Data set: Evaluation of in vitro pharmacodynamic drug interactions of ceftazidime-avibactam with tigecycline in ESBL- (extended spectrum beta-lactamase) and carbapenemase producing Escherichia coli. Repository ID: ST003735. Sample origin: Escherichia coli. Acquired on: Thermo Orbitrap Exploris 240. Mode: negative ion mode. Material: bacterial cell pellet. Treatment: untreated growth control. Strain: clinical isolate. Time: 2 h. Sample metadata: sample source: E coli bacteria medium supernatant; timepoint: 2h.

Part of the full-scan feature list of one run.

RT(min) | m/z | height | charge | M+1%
0.86 | 269.1758 | 1.3e5 | - | -
0.86 | 285.2072 | 1.2e5 | - | -
0.86 | 307.1551 | 1.2e5 | - | -
0.86 | 233.1759 | 9.6e4 | - | -
0.86 | 231.1602 | 9.3e4 | - | -
0.88 | 61.0183 | 2.1e6 | - | -
0.88 | 509.2882 | 8.7e5 | 1 | 24
0.88 | 213.1496 | 7.8e5 | - | -
0.88 | 209.1547 | 7.1e5 | 1 | 16
0.88 | 155.1078 | 5.5e5 | - | -
0.88 | 79.6145 | 3.3e5 | - | -
0.88 | 201.1497 | 1.6e5 | - | -
0.88 | 351.1844 | 1.6e5 | - | -
0.88 | 201.1133 | 1.6e5 | - | -
0.88 | 261.1343 | 1.4e5 | - | -
0.88 | 219.1027 | 1.2e5 | - | -
0.88 | 205.1233 | 8.3e4 | - | -
0.88 | 167.1079 | 7.0e4 | - | -
0.89 | 253.1446 | 1.9e6 | - | -
0.89 | 143.1078 | 1.7e6 | - | -
0.89 | 686.4757 | 1.2e6 | 1 | 44
0.89 | 700.4913 | 1.2e6 | 1 | 47
0.89 | 478.2940 | 9.9e5 | - | -
0.89 | 242.1762 | 8.2e5 | - | -
0.89 | 634.4449 | 7.4e5 | 1 | 39
0.89 | 483.2728 | 5.5e5 | - | -
0.89 | 129.0922 | 4.4e5 | - | -
0.89 | 481.2571 | 4.3e5 | - | -
0.89 | 78.0572 | 3.8e5 | - | -
0.89 | 215.1652 | 2.4e5 | - | -
0.89 | 263.1288 | 2.4e5 | - | -
0.89 | 123.9021 | 2.2e5 | - | -
0.89 | 185.1184 | 2.2e5 | - | -
0.89 | 187.1340 | 2.1e5 | - | -
0.89 | 420.2429 | 1.9e5 | - | -
0.89 | 186.1136 | 1.8e5 | - | -
0.89 | 275.1400 | 1.4e5 | - | -
0.89 | 446.2583 | 1.4e5 | - | -
0.89 | 266.0743 | 1.4e5 | - | -
0.89 | 133.9918 | 1.1e5 | - | -
0.89 | 658.4443 | 9.0e4 | - | -
0.90 | 660.4604 | 2.0e6 | 1 | 37
0.90 | 743.5418 | 1.6e6 | 1 | 27
0.90 | 61.9884 | 1.3e6 | - | -
0.90 | 674.4757 | 1.2e6 | 1 | 42
0.90 | 730.5392 | 1.2e6 | 1 | 47
0.90 | 76.4999 | 8.0e5 | - | -
0.90 | 676.4922 | 6.5e5 | 1 | 48
0.90 | 691.5110 | 5.7e5 | - | -
0.90 | 132.8679 | 3.7e5 | - | -
0.90 | 648.4604 | 2.6e5 | - | -
0.90 | 756.5535 | 2.4e5 | - | -
0.90 | 76.6114 | 2.4e5 | - | -
0.90 | 79.3906 | 2.1e5 | - | -
0.90 | 134.8663 | 1.7e5 | - | -
0.90 | 136.8632 | 1.4e5 | - | -
0.90 | 78.1687 | 1.3e5 | - | -
0.90 | 73.6093 | 1.0e5 | - | -
0.90 | 271.1664 | 1.0e5 | - | -
0.90 | 197.0820 | 9.3e4 | - | -
0.90 | 788.5070 | 8.6e4 | - | -
0.91 | 201.0256 | 4.4e5 | 1 | 16
0.91 | 632.4288 | 2.7e5 | 1 | 34
0.91 | 306.0765 | 2.4e5 | - | -
0.91 | 191.0198 | 2.2e5 | - | -
0.91 | 200.9994 | 1.5e5 | - | -
0.91 | 704.4863 | 1.4e5 | - | -
0.91 | 79.7260 | 1.3e5 | - | -
0.91 | 133.0143 | 1.3e5 | - | -
0.91 | 745.5586 | 1.1e5 | - | -
0.91 | 82.5051 | 8.9e4 | - | -
0.92 | 134.8649 | 2.0e5 | - | -
0.92 | 217.0031 | 2.0e5 | - | -
0.92 | 732.5170 | 1.0e5 | - | -
0.93 | 141.0170 | 1.1e6 | - | -
0.93 | 732.5452 | 1.4e5 | - | -
0.93 | 102.0561 | 1.1e5 | - | -
0.93 | 692.5139 | 9.4e4 | - | -
0.94 | 165.0227 | 4.1e5 | - | -
0.94 | 156.9910 | 2.4e5 | - | -
0.94 | 137.1046 | 8.8e4 | - | -
0.95 | 342.2400 | 8.6e4 | - | -
0.97 | 129.0558 | 9.6e5 | - | -
0.97 | 485.0689 | 1.0e5 | - | -
0.98 | 61.9884 | 1.6e6 | - | -
0.99 | 340.1880 | 4.0e5 | 1 | 16
0.99 | 125.0357 | 3.8e5 | - | -
0.99 | 376.1649 | 3.0e5 | 1 | 17
0.99 | 249.1356 | 1.5e5 | - | -
0.99 | 403.1839 | 1.3e5 | - | -
0.99 | 127.0014 | 8.9e4 | - | -
1.00 | 155.0018 | 7.3e5 | - | -
1.01 | 230.9825 | 7.9e4 | - | -
1.04 | 65.0145 | 4.4e5 | - | -
1.06 | 141.0170 | 8.6e5 | - | -
1.06 | 158.9392 | 7.5e4 | - | -
1.07 | 61.9884 | 1.5e6 | - | -
1.08 | 141.0170 | 9.3e5 | - | -
1.09 | 134.8948 | 1.1e6 | - | -
1.09 | 106.0411 | 5.5e5 | - | -
